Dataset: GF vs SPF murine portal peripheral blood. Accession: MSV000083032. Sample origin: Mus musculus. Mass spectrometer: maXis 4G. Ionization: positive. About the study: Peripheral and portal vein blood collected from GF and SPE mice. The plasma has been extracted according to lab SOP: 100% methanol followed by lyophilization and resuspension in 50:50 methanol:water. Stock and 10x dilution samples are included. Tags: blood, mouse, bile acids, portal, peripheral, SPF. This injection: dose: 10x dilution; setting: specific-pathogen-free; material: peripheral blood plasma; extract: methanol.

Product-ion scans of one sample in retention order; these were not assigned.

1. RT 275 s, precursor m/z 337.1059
337.104 100
151.113 29
261.054 25
221.085 18
185.010 18
295.919 17
212.867 15
246.231 15
247.006 14
307.947 14

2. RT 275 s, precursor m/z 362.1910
362.191 100
359.683 23
187.027 15
189.989 14
112.994 13
131.012 13
240.981 12
327.957 11
185.951 11
227.006 11

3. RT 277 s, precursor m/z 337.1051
337.107 100
278.002 12
254.000 9
263.010 9
226.952 9
133.930 8
215.011 8
184.880 8
195.022 8
229.024 8

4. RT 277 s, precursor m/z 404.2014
404.204 100
401.697 14
333.945 12
111.044 11
89.060 10
133.085 8
227.997 8
100.992 7
151.053 6
260.998 6

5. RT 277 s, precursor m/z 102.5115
88.024 100
79.020 59
97.030 40
100.010 8
81.999 6
90.096 4
82.995 4
100.036 4
101.003 4
86.095 3

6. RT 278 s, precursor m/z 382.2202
89.061 100
133.089 45
122.066 44
99.046 31
219.125 20
251.016 17
261.146 17
210.116 15
348.064 15
337.058 14

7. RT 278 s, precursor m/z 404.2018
404.205 100
401.699 17
133.969 15
170.095 14
389.035 13
354.048 13
396.658 12
83.011 11
276.960 11
252.994 11

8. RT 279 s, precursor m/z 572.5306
526.498 100
528.504 30
474.957 29
131.003 26
149.014 26
536.015 25
139.005 23
275.995 23
248.943 22
469.237 21

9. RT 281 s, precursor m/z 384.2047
384.203 100
247.834 20
185.117 19
331.218 17
312.948 17
295.201 15
230.938 15
237.119 15
238.948 15
325.097 15

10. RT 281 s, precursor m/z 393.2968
393.298 100
157.014 19
221.924 15
185.084 15
281.879 14
246.114 14
264.902 14
330.120 14
274.886 13
223.085 13

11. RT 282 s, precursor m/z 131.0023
84.017 100
131.003 94
90.902 91
113.964 78
97.016 73
121.966 72
107.943 61
89.942 60
86.096 58
88.015 55

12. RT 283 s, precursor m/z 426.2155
426.215 100
415.225 11
133.089 10
89.063 8
242.952 7
177.119 7
375.196 6
212.102 6
318.053 6
355.052 5

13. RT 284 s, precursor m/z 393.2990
393.297 100
177.113 46
89.061 38
224.943 18
342.114 16
175.025 14
336.957 12
303.980 10
133.084 10
344.894 10

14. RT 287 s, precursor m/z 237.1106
237.112 100
123.042 40
195.017 6
124.045 5
89.066 4
212.975 4
209.874 4
224.063 4
231.933 4
215.970 4

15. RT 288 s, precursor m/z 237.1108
237.111 100
123.043 53
195.018 21
165.053 15
137.057 13
179.069 10
219.059 9
163.077 8
116.974 8
156.961 8

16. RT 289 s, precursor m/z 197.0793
197.081 100
155.036 13
171.054 9
177.910 8
182.958 8
156.985 8
171.975 7
179.096 7
95.084 7
139.005 7

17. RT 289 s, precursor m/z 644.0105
644.011 100
513.922 24
553.769 23
641.374 20
532.016 19
191.044 19
358.995 18
533.870 18
626.784 17
300.017 16

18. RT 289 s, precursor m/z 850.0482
808.000 100
675.990 24
809.023 13
850.042 12
655.990 12
245.938 12
665.809 9
251.828 8
440.087 8
359.949 8

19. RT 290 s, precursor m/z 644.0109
644.006 100
288.832 20
392.896 17
245.938 15
497.816 14
498.802 14
475.519 14
120.078 14
220.972 14
389.786 13

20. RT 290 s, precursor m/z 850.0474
808.003 100
809.007 46
850.046 19
227.931 15
563.941 13
543.534 12
236.959 11
191.075 11
284.888 11
675.983 10

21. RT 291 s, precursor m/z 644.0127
644.007 100
363.154 23
268.931 19
200.922 18
587.485 17
641.248 17
422.709 17
329.089 16
328.990 15
345.971 15

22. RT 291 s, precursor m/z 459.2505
89.060 100
437.231 36
263.147 36
208.099 25
347.165 25
358.044 23
329.133 22
366.986 22
388.296 22
133.090 20

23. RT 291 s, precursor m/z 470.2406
470.240 100
459.256 28
467.232 22
137.061 16
153.060 15
395.065 15
107.071 14
349.989 14
98.974 13
109.026 13

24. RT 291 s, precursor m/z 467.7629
133.086 100
459.255 70
177.110 65
129.058 58
89.063 52
239.123 46
394.006 44
87.043 41
304.008 41
333.214 41

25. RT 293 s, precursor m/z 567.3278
89.061 100
133.087 63
87.046 49
232.132 27
151.097 26
565.296 23
155.071 22
239.149 20
458.343 20
564.295 19

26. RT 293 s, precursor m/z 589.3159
589.311 100
586.301 38
586.809 24
587.316 17
89.060 15
133.086 11
189.045 10
578.325 8
578.824 8
177.113 6

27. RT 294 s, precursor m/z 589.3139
589.309 100
586.305 44
586.811 41
578.312 28
133.088 22
261.132 17
189.050 15
246.815 14
244.124 12
386.870 11

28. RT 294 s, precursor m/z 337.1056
337.104 100
231.055 40
257.837 25
250.969 19
204.934 17
233.044 17
307.092 16
151.007 16
213.010 16
97.100 15

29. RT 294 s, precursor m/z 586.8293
586.824 100
133.086 56
243.118 50
89.060 45
578.307 45
578.828 36
393.213 34
155.069 31
177.115 29
481.254 27

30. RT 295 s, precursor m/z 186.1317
163.117 100
127.096 20
181.124 19
186.134 17
181.954 9
84.962 8
144.995 8
163.004 7
128.951 6
145.104 6

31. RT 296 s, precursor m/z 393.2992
259.034 100
181.087 95
230.014 90
311.060 90
311.169 80
327.935 75
217.041 73
347.193 73
167.024 71
329.948 64

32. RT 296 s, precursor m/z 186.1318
163.116 100
181.127 33
145.104 21
83.086 16
186.129 15
163.943 15
164.122 12
99.068 12
131.002 12
79.021 10

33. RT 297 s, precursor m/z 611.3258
611.325 100
608.312 40
608.820 31
609.320 19
600.326 14
89.062 13
133.089 12
609.816 9
485.922 6
199.092 5

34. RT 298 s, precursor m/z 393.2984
393.296 100
333.060 47
130.998 17
295.208 15
285.945 14
214.053 14
215.960 14
365.198 14
149.017 13
294.017 13

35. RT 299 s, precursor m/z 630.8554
89.060 100
133.088 81
177.115 54
622.338 53
189.044 43
608.307 37
261.136 34
622.849 30
321.126 28
371.230 26

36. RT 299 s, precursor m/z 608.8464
89.062 100
133.087 92
87.048 39
177.112 19
272.154 17
199.091 17
315.008 16
226.982 15
277.091 15
372.772 15

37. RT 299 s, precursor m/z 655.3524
655.347 100
133.089 63
652.345 46
652.842 45
89.061 36
385.047 25
645.862 19
177.109 19
367.041 15
349.039 14

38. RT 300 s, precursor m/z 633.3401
633.339 100
630.328 32
630.834 27
89.060 16
631.324 9
622.849 7
133.088 7
177.113 6
243.125 5
622.348 5

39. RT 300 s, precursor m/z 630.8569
133.087 100
622.346 58
622.847 46
233.071 44
89.062 36
611.363 33
221.140 32
437.237 26
297.138 25
623.347 25

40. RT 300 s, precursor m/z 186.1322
163.115 100
181.127 33
145.107 29
75.027 19
99.062 16
186.129 15
145.931 14
127.092 14
146.107 12
153.095 11

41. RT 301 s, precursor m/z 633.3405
633.346 100
630.326 60
630.836 37
89.061 30
177.114 23
623.345 21
133.088 17
622.355 14
631.327 12
349.185 11

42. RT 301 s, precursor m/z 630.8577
133.087 100
89.060 87
393.210 32
233.065 30
622.853 29
87.046 25
600.340 24
437.235 19
622.350 19
265.159 17

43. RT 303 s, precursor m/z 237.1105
237.109 100
177.087 56
131.001 39
179.107 34
195.057 24
149.062 22
151.001 21
226.993 20
163.074 20
137.097 17

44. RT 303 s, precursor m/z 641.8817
89.060 100
133.086 54
87.047 32
177.115 25
134.091 23
261.133 21
393.219 20
394.228 19
199.095 17
331.180 17

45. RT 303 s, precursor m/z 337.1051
337.104 100
294.892 22
123.041 21
236.115 17
284.096 15
117.958 14
177.005 13
166.019 13
220.986 13
245.066 13

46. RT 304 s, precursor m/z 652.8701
133.088 100
89.061 93
644.358 56
644.860 31
177.113 29
254.143 28
331.175 26
645.861 24
228.133 18
294.167 14

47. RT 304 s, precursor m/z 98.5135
87.004 100
96.012 43
97.012 22
90.949 12

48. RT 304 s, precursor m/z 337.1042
337.101 100
131.003 13
279.959 13
241.042 13
238.992 13
195.050 12
262.941 11
281.033 11
232.998 10
242.948 9

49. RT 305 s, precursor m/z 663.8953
89.061 100
133.088 56
87.043 29
525.293 24
393.205 22
177.112 21
481.264 20
644.346 16
221.139 15
99.043 15

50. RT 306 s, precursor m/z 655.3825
89.061 100
133.087 94
177.114 38
87.045 24
221.141 23
419.223 20
327.202 19
287.148 17
283.172 15
265.162 15

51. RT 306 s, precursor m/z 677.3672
677.366 100
674.354 42
674.862 27
133.089 18
666.370 15
666.875 15
675.360 13
87.046 12
89.062 7
177.112 7

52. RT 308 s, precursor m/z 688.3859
133.087 100
89.061 66
177.114 66
688.384 51
305.160 37
90.063 36
87.046 28
437.236 25
261.133 21
685.849 20

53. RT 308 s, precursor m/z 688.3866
89.061 100
133.089 84
177.114 40
437.235 35
305.152 30
349.186 28
393.209 22
287.144 21
371.227 20
481.269 20

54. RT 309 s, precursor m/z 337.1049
337.106 100
263.007 19
84.964 18
218.050 17
335.191 14
231.050 13
198.989 12
183.037 12
142.982 11
294.932 11

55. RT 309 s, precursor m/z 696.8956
89.061 100
133.087 76
688.393 71
221.136 35
287.162 35
177.112 33
87.047 28
349.185 23
688.883 22
437.244 21

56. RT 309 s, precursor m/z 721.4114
718.379 100
718.885 77
89.061 56
133.086 54
710.403 30
177.116 25
719.368 23
87.047 21
349.188 19
525.289 18

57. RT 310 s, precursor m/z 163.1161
149.066 100
137.056 89
116.971 45
128.054 40
146.072 30
119.048 23
131.054 23
140.058 23
141.060 21
102.973 21

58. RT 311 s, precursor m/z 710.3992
89.061 100
133.086 83
710.406 48
177.113 41
707.917 21
699.402 21
523.294 18
155.069 16
481.244 15
87.045 15

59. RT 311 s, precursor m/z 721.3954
721.391 100
133.087 30
718.382 29
718.880 18
710.397 16
710.903 15
89.061 14
719.392 14
525.291 8
177.115 6

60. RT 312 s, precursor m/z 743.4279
740.396 100
133.088 78
740.899 64
89.061 53
741.401 44
732.414 30
277.092 26
732.922 26
393.206 24
741.908 19

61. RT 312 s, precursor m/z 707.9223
89.061 100
133.086 72
109.069 33
479.272 16
166.088 15
399.409 15
361.210 13
706.377 13
635.154 13
325.170 13

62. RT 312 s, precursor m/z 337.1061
337.105 100
189.916 13
183.066 12
167.989 11
331.221 10
118.003 10
182.961 10
136.920 9
183.927 9
256.924 9

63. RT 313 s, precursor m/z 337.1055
337.101 100
230.995 17
113.061 15
192.958 15
194.894 14
331.221 13
241.012 13
109.052 12
183.061 12
195.022 12

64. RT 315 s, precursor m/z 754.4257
133.086 100
754.431 45
89.062 41
87.048 39
177.114 37
134.089 31
743.928 26
525.288 23
308.179 21
371.227 20

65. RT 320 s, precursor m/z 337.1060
337.105 100
264.022 14
195.016 12
233.031 12
169.966 11
315.075 11
140.069 11
157.104 11
131.927 11
181.056 11

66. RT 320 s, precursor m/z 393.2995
393.301 100
272.877 9
391.255 9
149.023 9
323.223 8
245.068 8
343.903 8
327.190 8
271.094 8
240.899 7

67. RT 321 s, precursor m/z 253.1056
123.044 100
253.106 60
179.069 56
137.057 42
138.058 14
121.064 12
94.039 8
180.075 8
181.093 6
211.993 6

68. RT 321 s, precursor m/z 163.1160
149.066 100
160.072 37
152.988 27
133.022 20
101.036 18
140.061 17
163.113 17
107.021 17
80.003 14
75.027 13

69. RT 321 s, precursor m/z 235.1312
235.132 100
177.090 20
109.104 19
147.035 12
169.024 11
169.079 11
133.966 10
179.105 10
97.067 9
127.041 9

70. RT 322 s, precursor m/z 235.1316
235.133 100
223.948 11
212.877 8
192.987 7
146.974 6
157.107 6
199.000 6
125.058 6
175.055 6
190.042 6

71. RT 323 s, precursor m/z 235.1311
235.131 100
210.959 17
177.011 12
152.059 10
98.975 10
152.106 9
208.928 9
157.987 9
195.014 8
121.062 8

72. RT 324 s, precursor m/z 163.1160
134.982 100
149.066 87
160.068 73
163.117 71
138.055 44
140.058 44
126.046 41
75.935 39
118.023 38
114.951 37

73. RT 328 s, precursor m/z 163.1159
149.066 100
137.056 71
140.060 41
163.117 41
131.054 35
98.016 29
152.989 26
153.023 26
119.048 25
149.011 20

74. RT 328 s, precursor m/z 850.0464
808.000 100
675.986 24
808.996 18
299.926 9
616.808 8
191.073 7
809.056 7
449.964 7
388.993 6
584.006 6

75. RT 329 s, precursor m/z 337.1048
337.103 100
310.095 14
220.988 12
83.021 12
266.090 12
169.018 11
235.919 11
149.012 11
259.973 11
266.078 10

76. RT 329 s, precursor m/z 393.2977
393.294 100
228.993 11
369.777 10
193.085 10
281.174 10
317.099 9
139.005 9
304.865 9
285.172 9
183.025 8

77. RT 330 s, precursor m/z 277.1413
277.143 100
137.096 9
213.018 9
220.096 9
150.139 8
255.004 8
142.985 8
268.908 7
272.081 7
97.066 6

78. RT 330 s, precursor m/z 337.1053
337.108 100
277.138 85
195.027 16
160.965 15
123.080 15
274.904 15
250.942 14
279.160 14
190.954 13
202.066 13

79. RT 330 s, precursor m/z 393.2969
393.294 100
358.970 12
148.006 10
337.199 10
149.026 9
132.007 9
340.016 9
179.108 8
211.958 8
219.089 8

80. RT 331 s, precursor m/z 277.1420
277.143 100
149.025 9
84.964 9
229.014 8
236.960 7
201.051 6
220.031 6
123.087 5
134.906 5
239.046 5

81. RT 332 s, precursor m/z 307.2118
307.212 100
163.116 28
181.014 23
182.890 20
283.054 20
246.994 18
121.016 17
302.947 17
83.082 17
240.001 16

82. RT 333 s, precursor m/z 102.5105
88.025 100
97.029 46
79.019 38
91.002 8
89.028 3
79.085 3
100.034 2
93.957 2
82.996 2

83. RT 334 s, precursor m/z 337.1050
337.106 100
277.146 12
232.036 10
281.088 10
262.034 10
310.893 10
164.081 9
149.953 9
294.895 9
78.006 9

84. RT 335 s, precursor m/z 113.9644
91.002 100
113.965 78
92.002 49
101.008 26
112.023 16
82.998 12
100.010 12
90.949 9
100.944 8
103.008 8

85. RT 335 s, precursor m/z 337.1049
337.107 100
187.033 18
292.978 18
277.143 18
123.014 17
177.048 17
211.027 16
272.894 16
289.007 16
135.122 15

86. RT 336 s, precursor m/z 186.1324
163.116 100
145.106 26
181.126 23
186.131 19
127.094 16
164.118 6
75.026 6
181.952 5
79.023 4
107.056 4

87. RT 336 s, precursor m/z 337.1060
337.104 100
139.016 15
149.011 15
98.986 12
233.044 11
207.177 11
281.015 11
203.058 11
222.978 11
140.999 10

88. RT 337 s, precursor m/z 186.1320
163.116 100
145.106 33
186.133 17
127.096 16
181.126 16
164.119 9
75.027 7
89.041 6
121.069 4
99.065 4

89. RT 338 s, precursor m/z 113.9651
113.966 100
92.000 48
101.005 37
100.007 35
90.949 34
91.005 30
112.031 12
82.994 11
81.998 7
107.883 3

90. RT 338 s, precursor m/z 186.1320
163.116 100
127.095 26
181.127 21
145.104 21
186.130 12
107.055 9
75.026 6
84.959 6
99.065 5
93.037 5

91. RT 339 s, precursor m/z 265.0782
205.086 100
219.104 83
255.036 82
248.109 77
203.988 75
125.035 72
131.037 66
176.914 63
243.108 63
171.068 62

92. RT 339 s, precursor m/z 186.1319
163.117 100
181.126 40
145.105 29
186.131 25
127.096 18
164.116 11
99.063 10
93.038 6
103.059 6
146.110 6

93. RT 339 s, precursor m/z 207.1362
207.137 100
131.001 27
125.992 19
194.111 19
105.037 19
182.999 18
169.079 17
176.977 17
156.060 17
84.962 14

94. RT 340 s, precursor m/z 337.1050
337.108 100
335.187 20
193.996 13
151.006 13
231.947 13
259.082 13
303.003 12
232.008 12
317.088 12
115.960 11

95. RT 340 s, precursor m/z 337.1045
337.107 100
255.095 13
149.011 12
271.045 10
335.235 9
194.936 7
210.955 7
280.071 6
228.985 6
306.096 6

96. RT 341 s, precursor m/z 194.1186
194.117 100
151.950 48
107.964 36
109.959 31
138.067 28
171.961 12
135.045 12
169.957 11
131.001 11
149.017 11

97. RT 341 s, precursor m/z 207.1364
207.138 100
84.960 26
131.003 18
166.981 11
144.036 10
149.013 8
125.989 8
123.087 7
80.052 7
125.038 7

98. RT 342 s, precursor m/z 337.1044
337.102 100
207.139 20
294.908 19
205.848 17
157.051 16
302.051 16
119.053 16
177.019 15
273.833 15
128.985 15

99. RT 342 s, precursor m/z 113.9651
91.002 100
113.968 69
92.001 55
90.949 53
101.005 32
81.995 26
92.999 17
102.011 17
109.012 16
97.067 15

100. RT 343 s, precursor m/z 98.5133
96.011 100
88.024 40
87.008 38
88.002 29
